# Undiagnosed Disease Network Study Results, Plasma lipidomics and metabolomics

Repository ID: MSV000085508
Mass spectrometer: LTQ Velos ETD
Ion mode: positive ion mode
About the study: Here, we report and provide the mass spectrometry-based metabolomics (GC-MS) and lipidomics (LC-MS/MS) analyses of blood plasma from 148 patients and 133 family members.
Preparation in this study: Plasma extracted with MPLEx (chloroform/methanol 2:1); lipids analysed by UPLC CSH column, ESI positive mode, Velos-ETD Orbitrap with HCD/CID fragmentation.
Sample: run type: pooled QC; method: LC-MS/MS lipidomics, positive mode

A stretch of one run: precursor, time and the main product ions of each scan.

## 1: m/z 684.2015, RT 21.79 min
147.066 99
149.045 276
167.055 38
207.032 101
221.084 440
223.064 59
225.043 264
239.095 134
266.284 20
266.999 106
281.051 202
285.010 176
295.105 24
299.062 119
324.986 36
341.018 999
355.070 568
359.029 642
400.984 160
415.038 31
418.995 39
429.089 284
475.003 65
489.058 22

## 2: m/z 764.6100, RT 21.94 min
184.006 999
185.012 281
186.063 115

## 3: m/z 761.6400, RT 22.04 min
184.031 999
185.015 289
186.081 135
743.512 219

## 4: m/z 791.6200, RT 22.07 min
125.000 39
184.073 999
185.077 315
186.078 198
187.081 21

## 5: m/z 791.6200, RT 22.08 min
183.964 999
184.976 286
185.966 172
186.934 21
761.985 58

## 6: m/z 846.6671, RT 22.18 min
119.954 64
142.821 53
146.982 117
184.073 999
209.245 61
209.264 50
240.043 64
242.752 64
571.647 65
641.589 83
663.564 107
696.315 72
726.505 59
728.165 58
781.308 59
787.557 197
789.109 75

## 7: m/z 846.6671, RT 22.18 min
184.072 35
279.160 27
531.598 22
641.459 56
661.585 30
663.696 26
689.514 42
786.599 63
787.507 909
788.522 999
797.265 71
804.590 39
807.693 23
810.586 30
816.516 103
817.164 31
828.497 39
833.858 24
837.145 40

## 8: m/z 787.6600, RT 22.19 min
184.018 999
185.030 220
186.070 92
769.606 193

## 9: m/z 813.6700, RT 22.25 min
183.993 999
184.991 261
185.981 61
753.288 21
794.745 77
795.577 230

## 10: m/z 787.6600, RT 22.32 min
183.991 999
184.988 246
185.989 101
769.035 46
769.672 195

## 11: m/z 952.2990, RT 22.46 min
237.056 184
311.088 29
607.109 39
681.116 87
902.225 132
903.176 999

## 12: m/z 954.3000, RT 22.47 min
163.060 44
207.069 31
223.064 53
237.079 999
238.080 250
239.076 196
311.098 54

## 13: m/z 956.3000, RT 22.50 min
163.060 41
207.069 34
223.063 53
224.063 23
237.079 999
238.080 416
239.076 480
240.077 94
241.073 38
311.098 37
312.099 23
313.095 48

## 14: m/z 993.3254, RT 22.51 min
355.221 235
416.209 198
498.719 254
543.236 445
560.612 140
628.784 128
667.531 149
680.521 181
703.660 153
715.703 166
736.595 598
757.177 126
779.792 252
783.509 156
799.510 278
805.580 119
810.537 492
811.914 398
825.539 111
829.556 175
834.704 590
850.481 552
853.567 461
875.048 266
919.520 388
933.640 188
934.509 216
951.205 681
956.516 186
960.912 228
962.672 142
963.751 278
975.207 999
975.914 169
976.530 519
984.975 220

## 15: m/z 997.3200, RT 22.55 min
261.276 92
337.190 103
365.251 64
403.370 80
417.496 138
449.272 90
477.245 178
515.516 37
570.319 62
573.419 123
741.262 63
745.162 89
749.450 55
791.680 66
795.910 46
809.779 93
812.908 86
813.593 50
824.752 45
826.849 38
833.688 51
835.510 77
839.761 90
853.698 72
854.778 79
885.835 70
894.899 146
903.509 88
912.666 999
936.602 70
937.616 221
938.677 68
951.756 76
961.827 218
978.820 325
979.922 76

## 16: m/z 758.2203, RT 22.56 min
147.066 196
149.045 587
167.056 62
184.073 22
207.032 104
221.084 498
223.064 45
225.043 262
239.095 146
266.999 65
281.051 999
285.010 113
295.103 35
299.062 654
324.986 23
326.966 117
341.018 744
344.977 148
355.070 484
359.029 478
400.985 52
415.037 615
429.089 184
460.952 26
475.003 86
503.108 50

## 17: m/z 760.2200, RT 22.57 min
147.065 276
149.045 930
150.044 111
151.042 149
184.073 150
207.032 135
221.084 607
222.085 128
223.079 159
225.043 350
226.043 93
227.040 93
239.095 167
281.051 999
282.051 390
283.048 494
285.010 93
299.061 676
300.062 253
301.059 335
326.964 105
341.017 649
342.018 311
343.015 477
344.976 114
346.974 96
355.070 356
356.070 179
357.067 283
359.028 340
360.029 198
361.026 316
415.036 365
416.037 231
417.034 495
431.087 152

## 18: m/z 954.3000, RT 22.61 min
163.061 44
207.068 21
223.064 30
237.079 999
238.080 253
239.076 203
311.098 64

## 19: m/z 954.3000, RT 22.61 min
237.024 122
237.985 24
239.005 36
609.181 26
682.214 22
683.158 68
903.150 24
904.261 151
905.133 999

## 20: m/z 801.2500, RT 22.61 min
184.028 999
185.046 149
782.578 195
783.561 47

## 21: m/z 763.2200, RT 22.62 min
146.982 231
147.066 284
149.045 961
150.044 282
151.042 481
184.073 800
221.084 500
222.085 304
223.081 413
225.043 252
227.039 276
281.051 531
282.052 647
283.049 958
284.049 538
285.046 241
299.062 377
300.062 422
301.059 628
302.060 398
341.018 233
342.019 347
343.015 641
344.015 575
345.013 299
357.068 371
358.068 370
360.032 241
361.026 463
362.027 324
417.035 387
418.035 454
419.034 299
420.032 196
638.585 999
639.589 409

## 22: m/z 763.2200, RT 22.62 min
184.012 134
281.010 608
282.027 622
283.014 999
284.023 607
285.010 314
286.064 85
298.915 126
300.003 133
300.998 215
302.042 143
342.020 81
343.003 140
344.057 137
344.992 75
356.009 74
357.055 165
358.040 153
359.007 118
416.994 73
417.984 87
429.004 91
430.079 232
431.064 487
432.034 527
433.042 388
434.109 257
503.062 79
504.059 242
505.089 617
506.082 970
507.040 799
508.039 644
638.537 925
639.550 430
746.091 83

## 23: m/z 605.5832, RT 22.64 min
299.171 812
300.104 34
345.336 40
346.243 724
569.566 44
570.468 920
588.394 999

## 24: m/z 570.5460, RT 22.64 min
121.083 54
123.077 45
125.094 29
135.006 117
137.170 61
144.100 22
149.081 65
151.095 36
158.142 38
172.156 52
207.220 42
225.161 486
226.116 28
253.317 34
254.272 242
272.303 999
283.349 25
297.292 21
299.253 416
300.303 24
328.406 166
496.598 99
514.545 21
553.488 35

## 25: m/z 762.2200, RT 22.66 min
147.066 300
149.045 999
150.044 259
151.042 265
184.073 628
221.084 579
222.085 249
223.081 354
225.043 225
227.039 218
239.094 192
281.051 724
282.052 534
283.048 879
284.048 249
285.046 172
299.061 428
300.062 319
301.059 632
302.059 191
341.018 348
342.017 386
343.015 685
344.015 266
345.014 223
357.067 520
358.066 168
359.033 252
360.030 208
361.026 511
362.025 162
416.037 174
417.035 573
418.036 271
419.033 324
638.586 231

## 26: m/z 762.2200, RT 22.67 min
184.044 66
221.043 52
223.085 55
281.006 636
282.030 553
282.997 951
284.001 300
285.009 245
299.016 159
300.030 138
301.030 170
302.084 127
341.072 77
341.929 75
343.017 196
343.985 55
355.031 69
356.048 83
357.029 173
358.056 48
359.021 103
416.996 83
418.030 65
418.955 73
429.017 123
430.076 269
431.016 544
432.032 319
433.021 402
502.998 120
504.021 256
505.034 947
506.064 532
507.040 999
638.583 201
745.172 83

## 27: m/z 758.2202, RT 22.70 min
147.066 179
149.045 584
167.056 69
207.032 91
221.084 521
223.064 28
225.043 236
239.095 117
266.999 53
281.051 999
285.010 116
295.103 32
299.062 623
326.966 102
341.018 687
344.976 135
355.070 450
359.029 477
400.985 51
415.037 547
429.089 164
460.951 33
475.003 72
503.107 43

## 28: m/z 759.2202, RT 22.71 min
147.065 264
149.045 883
150.044 72
151.042 148
167.056 89
184.073 265
207.032 96
221.084 542
222.085 156
223.080 161
225.043 369
226.044 80
239.096 132
281.051 999
282.051 367
283.048 500
285.009 117
299.061 655
300.061 300
301.059 324
326.962 82
341.017 566
342.017 311
343.015 510
344.976 121
355.070 343
356.071 172
357.068 308
359.028 314
360.028 176
361.025 293
415.036 394
416.038 277
417.035 455
429.087 148
431.087 144

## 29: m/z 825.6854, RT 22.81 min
183.954 999
642.498 27
765.494 116
766.453 344
795.415 44
796.292 76
807.523 219

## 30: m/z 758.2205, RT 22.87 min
147.066 205
149.045 665
167.055 68
184.073 657
207.032 104
221.084 532
223.064 40
225.043 289
239.095 166
266.998 77
281.051 999
285.010 114
295.102 30
299.062 666
324.989 28
326.966 147
341.018 774
344.976 171
355.070 473
359.029 521
400.986 49
415.037 555
429.089 141
460.953 28
475.003 73
503.105 35
